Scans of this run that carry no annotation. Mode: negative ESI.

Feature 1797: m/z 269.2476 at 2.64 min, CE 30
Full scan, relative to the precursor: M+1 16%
# m/z intensity
269.2475 100
269.2209 2
269.3329 1

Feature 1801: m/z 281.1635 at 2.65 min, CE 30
# m/z intensity
70.3100 100

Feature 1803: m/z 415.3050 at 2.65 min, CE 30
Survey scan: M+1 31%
# m/z intensity
314.8714 100
378.8655 39
332.8842 18
290.8824 12
354.8667 10
159.0330 10
242.9832 9
79.0044 8
70.0003 8

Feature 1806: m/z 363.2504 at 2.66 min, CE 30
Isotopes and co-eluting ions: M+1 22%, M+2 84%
# m/z intensity
281.2474 100
363.2502 18

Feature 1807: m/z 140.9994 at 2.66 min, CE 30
# m/z intensity
129.9391 100
137.0181 95
118.0715 92
84.9378 91
92.0573 88
104.0686 88
77.9553 85
71.0154 82
138.0425 81
117.1336 81
84.0419 79
90.9693 76
83.9049 72
74.9328 68

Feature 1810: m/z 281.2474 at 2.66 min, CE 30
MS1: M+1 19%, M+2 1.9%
# m/z intensity
281.2473 100
197.9025 1

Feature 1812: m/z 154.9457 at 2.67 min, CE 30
# m/z intensity
154.9457 100
72.9915 1
143.1313 1

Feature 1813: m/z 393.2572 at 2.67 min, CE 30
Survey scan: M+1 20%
# m/z intensity
202.9641 100
314.8725 96
292.8936 69
297.1833 62
72.8971 57

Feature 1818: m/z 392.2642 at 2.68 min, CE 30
# m/z intensity
202.9672 100
277.2449 65
385.9896 65
138.0164 61
177.1285 59

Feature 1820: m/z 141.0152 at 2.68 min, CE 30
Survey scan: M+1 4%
# m/z intensity
141.0180 100
117.1300 97
124.8698 92
121.8582 91
126.9742 90
73.0239 89
139.0539 87
126.9649 86
83.0670 84
87.0214 84
95.9185 82
91.0087 79
121.9151 75
71.9520 74

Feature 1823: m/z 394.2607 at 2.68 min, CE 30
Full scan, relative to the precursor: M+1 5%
# m/z intensity
183.1904 100
196.8986 98
94.8964 85
133.0054 84

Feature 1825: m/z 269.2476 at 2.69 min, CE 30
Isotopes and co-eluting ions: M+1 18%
# m/z intensity
269.2474 100
269.3163 1
269.1585 1

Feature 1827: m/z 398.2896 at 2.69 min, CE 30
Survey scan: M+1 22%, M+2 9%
# m/z intensity
198.9421 100
294.8216 26
123.6188 25
253.1520 25

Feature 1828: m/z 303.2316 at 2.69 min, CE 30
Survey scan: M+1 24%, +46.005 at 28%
# m/z intensity
303.2317 100
234.9185 1

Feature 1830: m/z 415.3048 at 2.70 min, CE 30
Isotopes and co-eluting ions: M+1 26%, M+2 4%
# m/z intensity
202.7825 100
296.7767 82
142.6269 78
124.4904 70
85.5006 69
79.2780 61

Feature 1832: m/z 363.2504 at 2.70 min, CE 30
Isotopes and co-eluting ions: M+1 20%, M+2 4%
# m/z intensity
281.2474 100
363.2499 20

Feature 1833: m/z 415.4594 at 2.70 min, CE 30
# m/z intensity
190.8372 100
196.8434 98
168.6270 92
73.3503 86
116.7978 85

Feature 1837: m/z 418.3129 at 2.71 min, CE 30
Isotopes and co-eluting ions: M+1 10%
# m/z intensity
197.5112 100
197.5325 63
304.1935 47
252.2266 36
373.5872 36
91.6646 36

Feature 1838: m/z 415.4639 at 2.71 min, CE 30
# m/z intensity
281.2448 100
236.2194 72
223.8779 71
292.3533 66

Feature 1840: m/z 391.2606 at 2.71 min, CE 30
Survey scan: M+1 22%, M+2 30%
# m/z intensity
197.7820 100
209.7639 23
216.9846 20
76.9021 18

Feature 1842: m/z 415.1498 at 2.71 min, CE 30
# m/z intensity
201.1185 100
257.0697 78
81.2780 78
209.3120 76
73.2577 75
73.2175 71

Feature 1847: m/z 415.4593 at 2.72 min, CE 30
# m/z intensity
201.1262 100
409.2282 73
125.1247 72
155.9819 64
232.8598 64
171.0357 62
100.8517 62
166.8797 61
304.2049 61
156.1646 61
390.6632 60
124.8946 58
227.1373 58
165.1548 58
246.9456 57
75.0971 57
146.9306 57
387.3755 56
107.1457 56
222.1190 56
358.0995 56
249.8850 55
131.0477 55
309.1996 55
124.9437 54
350.0221 54
152.0980 54
272.8405 54
306.1092 54
168.0075 54
167.1212 53
376.0089 53
119.9557 52
219.0625 52
91.8804 51
289.0652 50

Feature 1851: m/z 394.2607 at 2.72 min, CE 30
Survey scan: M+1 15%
# m/z intensity
197.1120 100
129.5143 16
74.5698 16
191.0637 15
365.0362 15
84.2071 15

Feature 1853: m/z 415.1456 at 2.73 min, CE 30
# m/z intensity
202.9666 100
158.1668 79
352.2692 77
118.8691 71
354.7961 71
148.1022 67

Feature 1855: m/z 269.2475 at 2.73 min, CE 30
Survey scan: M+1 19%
# m/z intensity
269.2474 100
269.1770 1
269.3378 1

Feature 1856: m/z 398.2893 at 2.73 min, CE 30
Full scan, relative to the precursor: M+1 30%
# m/z intensity
198.9442 100
198.9265 92
255.9037 83
315.8719 68
228.9676 65
80.9036 62
155.9147 51

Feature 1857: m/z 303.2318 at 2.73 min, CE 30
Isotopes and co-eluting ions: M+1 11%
# m/z intensity
303.2317 100
75.8057 1

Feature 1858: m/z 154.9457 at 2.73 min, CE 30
# m/z intensity
154.9457 100
151.9962 1

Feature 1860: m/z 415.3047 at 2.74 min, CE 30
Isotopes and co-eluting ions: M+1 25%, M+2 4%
# m/z intensity
109.8159 100
193.9158 97
123.2247 94
103.9398 89
70.7906 87

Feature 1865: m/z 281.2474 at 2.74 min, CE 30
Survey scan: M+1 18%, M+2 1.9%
# m/z intensity
281.2473 100
70.3099 1

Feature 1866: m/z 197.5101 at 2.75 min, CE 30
# m/z intensity
134.0959 100
94.4544 50
193.4797 46
108.8848 43

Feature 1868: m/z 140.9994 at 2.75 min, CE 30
# m/z intensity
131.6466 100
108.7798 99
136.2148 94
77.0319 94
74.1094 92
80.3721 91

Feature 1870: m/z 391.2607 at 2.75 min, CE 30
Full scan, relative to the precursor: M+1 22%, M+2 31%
# m/z intensity
201.1294 100
369.9938 95
331.2674 91
201.1101 69
172.8570 67

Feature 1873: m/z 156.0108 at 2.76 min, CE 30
# m/z intensity
156.0108 100
92.0489 43
79.9795 2
78.9715 2

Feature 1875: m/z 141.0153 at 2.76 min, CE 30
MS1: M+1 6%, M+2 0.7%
# m/z intensity
94.9036 100
72.9565 92

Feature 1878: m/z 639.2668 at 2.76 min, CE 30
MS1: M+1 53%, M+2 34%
# m/z intensity
465.3025 100
96.9585 21

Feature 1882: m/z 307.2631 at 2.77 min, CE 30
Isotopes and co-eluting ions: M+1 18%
# m/z intensity
307.2630 100
76.8139 1

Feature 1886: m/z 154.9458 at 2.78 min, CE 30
# m/z intensity
154.9458 100
76.9690 1

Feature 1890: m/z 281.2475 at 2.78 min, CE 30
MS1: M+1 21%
# m/z intensity
281.2474 100
70.3100 1

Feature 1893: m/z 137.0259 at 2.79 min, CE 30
# m/z intensity
94.9789 100
76.9683 27
115.6738 8
102.7463 7
74.8967 7
97.5484 7

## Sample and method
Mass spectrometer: Thermo Q Exactive Plus Orbitrap
Run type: pooled QC
Method: CSH, negative mode
This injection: material: Jejunum
Project: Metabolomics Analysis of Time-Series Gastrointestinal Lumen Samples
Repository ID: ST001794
